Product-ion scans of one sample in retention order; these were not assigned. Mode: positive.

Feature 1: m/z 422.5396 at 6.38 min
strong (>30%): 131.0013 149.0128 167.0231
medium (5-30%): 86.9766 112.9919 274.9299 331.9553

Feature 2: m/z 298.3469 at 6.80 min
strong (>30%): 298.3470
medium (5-30%): 158.1928 186.2232
weak (<5%): 184.2050

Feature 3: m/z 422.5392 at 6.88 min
strong (>30%): 131.0011 149.0124 167.0224
medium (5-30%): 98.9771 112.9901 134.9954 321.1390 393.9745

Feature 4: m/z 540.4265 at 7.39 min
strong (>30%): 283.2616 340.3215
medium (5-30%): 102.0917 123.1153 340.2593 341.3258 366.3443 540.4255
weak (<5%): 270.3171 422.3962

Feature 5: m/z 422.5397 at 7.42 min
strong (>30%): 131.0013 149.0128 167.0214
medium (5-30%): 223.0497

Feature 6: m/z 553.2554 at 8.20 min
strong (>30%): 553.2591
medium (5-30%): 550.6320 551.6299
weak (<5%): 203.0522

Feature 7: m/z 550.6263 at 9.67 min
strong (>30%): 550.6296
medium (5-30%): 203.0533
weak (<5%): 135.0028

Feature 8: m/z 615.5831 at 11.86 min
strong (>30%): 615.5825
medium (5-30%): 132.9879 135.0037

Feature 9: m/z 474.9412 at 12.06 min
strong (>30%): 132.9882 135.0027
medium (5-30%): 90.9759 136.0078 158.9654 184.9773 226.9539 227.0503 270.9797 473.3422

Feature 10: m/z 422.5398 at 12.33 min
strong (>30%): 131.0015 149.0115 167.0231
medium (5-30%): 98.9773 112.9912 247.9987 267.9428 282.9834 289.9483 318.0015 331.9543 393.9667 413.9770

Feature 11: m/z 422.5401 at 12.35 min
strong (>30%): 131.0020 149.0124 167.0224
medium (5-30%): 98.9740 112.9910 119.0036 245.9430 254.9231 257.9377 263.9148 289.9461 311.9522 393.9705

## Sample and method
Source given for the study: food metagenome
Mass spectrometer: maXis
Sample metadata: material: food and beverage; method: C18 RP-UHPLC, Bruker maXis Impact Q-TOF, positive mode LC-MS/MS; extract: ethanol
Title: Global Foodomics dataset 3500
Repository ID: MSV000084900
